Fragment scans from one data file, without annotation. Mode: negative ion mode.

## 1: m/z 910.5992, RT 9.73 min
mz,intensity
96.9695,999
78.9588,275

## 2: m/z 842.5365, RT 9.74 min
mz,intensity
281.2486,999
283.2642,338
744.5572,211
152.9956,79
337.3113,74
78.9587,49
755.5620,48
480.3087,34

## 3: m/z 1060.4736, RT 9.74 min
mz,intensity
281.2487,999
216.9282,552
864.5203,542
744.5555,491
283.2635,367
96.9696,334
198.9183,265
78.9588,92
893.0009,60
471.2032,57

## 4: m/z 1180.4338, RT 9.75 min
mz,intensity
281.2495,999
300.8654,684
744.5572,622
966.4565,415
283.2650,276
336.8863,265
318.8786,241
216.9291,211
198.9188,203
1037.7461,171

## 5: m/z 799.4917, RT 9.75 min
mz,intensity
283.2654,999
152.9960,599
281.2487,519
701.5148,270
419.2576,238
78.9588,190
632.7864,134
480.7723,130
436.2163,128
95.8827,120

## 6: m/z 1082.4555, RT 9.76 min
mz,intensity
281.2490,999
744.5532,568
198.9181,405
96.9695,351
283.2639,345
966.4714,321
300.8665,292
216.9291,276
78.9587,228
864.5196,138

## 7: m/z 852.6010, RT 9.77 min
mz,intensity
96.9695,999
78.9587,300
96.9603,176
333.2811,126
334.2843,119
754.5668,103
305.2480,64
335.2856,58
306.2518,48

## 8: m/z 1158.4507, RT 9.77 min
mz,intensity
216.9283,999
864.5168,736
281.2487,505
314.9055,342
744.5532,161
698.4310,116
198.9182,115
1113.7994,112
1112.1119,107
357.2000,102

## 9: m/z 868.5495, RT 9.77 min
mz,intensity
281.2488,999
309.2802,627
770.5706,317
152.9957,190
365.3434,159
337.3101,136
781.5754,122
78.9586,102
307.2630,92
363.3301,65

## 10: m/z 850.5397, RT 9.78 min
mz,intensity
333.2800,999
305.2486,390
752.5621,326
436.2816,83
334.2825,49
96.9694,45
464.3148,44
418.2713,34
78.9588,32

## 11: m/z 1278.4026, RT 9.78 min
mz,intensity
336.8869,999
318.8770,975
281.2483,644
300.8661,585
984.4811,323
744.5627,322
966.4677,251
1110.2589,216
216.9290,207
198.9185,194

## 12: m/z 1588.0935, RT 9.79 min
mz,intensity
281.2484,999
744.5579,703
745.5574,549
283.2647,355
282.2523,240
1577.1489,82
870.9647,67
501.1427,62
429.2086,62
237.1611,52

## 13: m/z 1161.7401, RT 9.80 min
mz,intensity
152.9957,999
1161.7373,152
279.2318,143
253.2181,134
281.2476,113
971.3212,112
290.0122,93

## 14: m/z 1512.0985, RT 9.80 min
mz,intensity
281.2490,999
283.2633,385
744.5564,350
1044.1570,66
1213.4711,57
731.1102,55
107.7036,50
159.3344,50
209.1747,48

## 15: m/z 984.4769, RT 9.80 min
mz,intensity
281.2491,999
283.2661,559
744.5640,298
198.9183,262
96.9694,115
556.5646,80
489.3344,73
78.9588,62
160.8201,60
106.8698,57

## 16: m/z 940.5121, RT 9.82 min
mz,intensity
281.2493,999
744.5580,640
96.9694,129
283.2644,124
176.9357,117
569.9183,69
147.9403,63

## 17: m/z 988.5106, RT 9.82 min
mz,intensity
281.2492,999
309.2807,651
770.5726,556
96.9696,194
890.5313,193
763.0787,106
328.6982,98
213.7698,89

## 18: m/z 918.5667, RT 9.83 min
mz,intensity
303.2330,999
820.5878,397
337.3120,349
627.1788,77
652.0253,74
725.8860,68
98.9201,65
281.1649,60

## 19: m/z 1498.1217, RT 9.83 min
mz,intensity
281.2487,999
122.3159,680
110.5694,634

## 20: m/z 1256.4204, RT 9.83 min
mz,intensity
216.9290,999
864.5225,815
314.9059,391
744.5566,370
593.8720,272
281.2467,265
362.1336,262
742.5044,262
727.9653,255
1194.4767,248

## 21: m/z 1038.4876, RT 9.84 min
mz,intensity
744.5555,999
281.2491,410
303.2324,385
283.2647,382
194.9463,320
817.0084,251
311.7615,238
78.9587,233
131.9700,210

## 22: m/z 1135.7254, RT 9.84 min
mz,intensity
152.9959,999
253.2170,247
1135.7196,240
281.2487,215
78.9589,100
279.2318,93
407.2232,85
796.0419,78
227.2019,76
552.7747,71

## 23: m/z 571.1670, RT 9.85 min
mz,intensity
473.1898,999
474.1923,78
436.7910,34

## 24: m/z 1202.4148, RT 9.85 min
mz,intensity
744.5531,999
281.2467,974
750.1068,841
96.9697,705
383.2552,702
300.8640,625
270.9466,611
102.8671,551

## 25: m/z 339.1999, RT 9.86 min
mz,intensity
339.1998,999
131.0132,20
119.0341,20
58.0318,18
131.0028,17
87.9382,17

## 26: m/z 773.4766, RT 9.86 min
mz,intensity
283.2626,999
152.9956,591
255.2336,529
675.4934,341
282.2535,233
281.2493,225
311.2846,214
78.9588,198
696.1426,175
530.5117,168

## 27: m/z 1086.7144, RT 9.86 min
mz,intensity
96.9696,999
78.9588,632
281.2482,188
309.2805,151
216.9280,80
890.5377,78
770.5676,65
868.6047,52
598.0057,49
531.3914,47

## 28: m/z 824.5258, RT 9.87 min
mz,intensity
279.2336,999
726.5449,219
281.2512,156
728.3543,146

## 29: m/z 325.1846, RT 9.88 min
mz,intensity
325.1846,999
183.0121,9
258.7750,6

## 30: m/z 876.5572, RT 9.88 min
mz,intensity
333.2794,999
168.0434,414
816.6682,377
778.5759,307
78.9588,204
331.2644,192
96.9695,55
568.3575,52
427.2886,50
109.0128,50

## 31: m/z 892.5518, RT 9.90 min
mz,intensity
303.2332,999
331.2652,866
311.2950,647
544.7614,577
265.7287,525
312.2883,473
596.6904,467
239.7428,446
219.2721,402
91.9932,397

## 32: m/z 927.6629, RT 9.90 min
mz,intensity
96.9696,999
78.9587,284
815.6663,88
623.7396,66
538.2004,54
206.1487,54
441.2458,53
285.7329,51

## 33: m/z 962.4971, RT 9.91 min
mz,intensity
281.2483,999
96.9695,615
744.5590,366
283.2636,355
78.9587,182
864.5184,162
773.1598,102
779.8934,95
75.0033,85
121.9523,82

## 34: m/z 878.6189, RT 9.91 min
mz,intensity
96.9696,999
78.9586,280
271.8251,87
332.2715,85
768.7352,76
88.0641,69
79.0592,59

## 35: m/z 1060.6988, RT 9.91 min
mz,intensity
96.9697,999
78.9586,517
281.2476,278
283.2641,110
216.9293,91
744.5483,78
569.4374,72
89.9635,63
86.0305,56

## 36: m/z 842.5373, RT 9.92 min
mz,intensity
281.2488,999
283.2647,311
339.3279,290
152.9960,221
744.5583,207
305.2491,145
279.2332,120
78.9588,115
755.5582,113
475.3195,82

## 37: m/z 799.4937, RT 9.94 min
mz,intensity
283.2643,999
152.9962,612
281.2488,319
419.2557,243
701.5144,239
78.9587,224
96.9696,214
403.1158,157
103.0870,155

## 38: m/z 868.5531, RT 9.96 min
mz,intensity
307.2646,999
283.2645,383
770.5737,329
281.2485,326
96.9696,174
309.2803,132
152.9957,126
78.9586,85
253.2178,64
339.3256,61

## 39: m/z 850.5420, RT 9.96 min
mz,intensity
305.2489,999
752.5638,223
464.3149,143
446.3045,50
78.9586,38
96.9695,37

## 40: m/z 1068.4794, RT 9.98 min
mz,intensity
305.2487,999
872.5211,738
752.5590,707
216.9283,541
96.9697,334
198.9182,283
78.9588,223
464.3150,191
489.2823,61
176.9359,59

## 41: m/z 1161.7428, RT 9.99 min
mz,intensity
152.9960,999
1161.7388,323
279.2327,269
281.2483,210
253.2172,124
407.2228,105
433.2386,96
671.4658,92
727.0751,71
777.5203,66

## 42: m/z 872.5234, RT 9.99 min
mz,intensity
305.2488,999
752.5636,192
464.3170,139
96.9695,72
281.2488,35
872.5218,31

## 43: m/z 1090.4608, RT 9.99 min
mz,intensity
305.2488,999
752.5607,555
96.9696,321
300.8660,315
464.3144,256
216.9281,247
872.5196,224
318.8767,222
78.9586,209
198.9178,203

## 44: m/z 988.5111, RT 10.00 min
mz,intensity
307.2651,999
770.5718,571
96.9696,321
283.2631,193
78.9588,120
881.7573,105
957.6509,103
915.5208,99
85.9026,91
297.6926,90

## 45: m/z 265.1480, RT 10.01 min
mz,intensity
265.1481,999
96.9601,306
91.3255,14

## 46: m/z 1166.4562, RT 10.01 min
mz,intensity
216.9283,999
305.2488,822
872.5251,584
752.5614,439
198.9175,289
314.9037,171
96.9696,114
821.1923,95
326.6836,88
126.0443,79

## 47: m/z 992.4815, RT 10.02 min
mz,intensity
305.2488,999
752.5563,410
96.9695,128
78.9587,77
198.9173,70
464.3117,66
286.7484,65
892.6694,65
384.6700,60
362.3381,60

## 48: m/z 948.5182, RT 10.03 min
mz,intensity
305.2482,999
752.5637,441
96.9695,77
890.0517,58
90.0599,51
407.3752,47
88.9486,43
90.0250,42

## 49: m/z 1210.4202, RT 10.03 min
mz,intensity
305.2487,999
752.5611,785
1076.4226,751
300.8662,741
304.7115,567
198.9188,530
177.1853,503
96.9700,472
102.8640,421

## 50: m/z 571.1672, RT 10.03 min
mz,intensity
473.1898,999
474.1921,32

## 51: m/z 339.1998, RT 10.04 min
mz,intensity
339.1996,999
302.8708,23
75.9397,20
138.0164,18

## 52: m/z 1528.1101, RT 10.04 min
mz,intensity
305.2488,999
753.5654,473
306.2511,232
1177.3269,160
1055.0519,147
327.5941,139
443.0462,128
199.3136,125

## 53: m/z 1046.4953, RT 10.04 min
mz,intensity
752.5623,999
305.2480,943
194.9463,445
951.6340,322
302.1790,312
96.9697,308
699.2256,305
919.7944,303
813.0889,292
403.9419,286

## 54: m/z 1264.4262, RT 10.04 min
mz,intensity
872.5226,999
216.9285,683
314.9046,295
678.6613,162
704.3201,159
971.4283,157
490.9272,154
809.1414,149
506.1938,149
484.5710,139

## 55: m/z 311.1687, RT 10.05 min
mz,intensity
311.1689,999
183.0118,26
135.9421,6
207.0114,5
58.0829,5

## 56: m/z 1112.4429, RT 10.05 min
mz,intensity
305.2490,999
872.5268,297
537.0220,252
241.8617,249
338.8946,230
96.9697,221
533.3532,215
342.2411,214
190.9334,202

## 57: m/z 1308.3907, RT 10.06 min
mz,intensity
305.2498,999
420.8238,998
300.8634,763
983.4010,532

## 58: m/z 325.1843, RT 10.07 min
mz,intensity
325.1846,999
183.0128,34
260.1598,8
188.0964,7
52.9958,5

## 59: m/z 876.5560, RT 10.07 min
mz,intensity
305.2491,999
331.2651,960
778.5779,481
490.3311,376
96.9695,321
598.8344,319
461.7841,291
82.9922,276
304.1691,259

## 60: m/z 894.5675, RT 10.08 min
mz,intensity
307.2643,999
309.2801,407
337.3100,179
796.5910,160
333.2790,155
626.8246,144
279.2350,139
728.1471,127
401.6987,107
79.0777,98

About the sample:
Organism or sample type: Homo sapiens
Mass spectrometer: Thermo Q Exactive Orbitrap
Study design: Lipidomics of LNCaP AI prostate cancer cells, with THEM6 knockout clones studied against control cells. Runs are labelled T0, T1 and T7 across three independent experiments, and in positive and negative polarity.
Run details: extract: butanol-methanol (1:1); method: negative polarity, reversed-phase C18; material: LNCaP AI cells; strain: LNCaP AI; chromatography: Reversed phase; Acquity CSH C18 (100 x 2.1mm, 1.7um)
Data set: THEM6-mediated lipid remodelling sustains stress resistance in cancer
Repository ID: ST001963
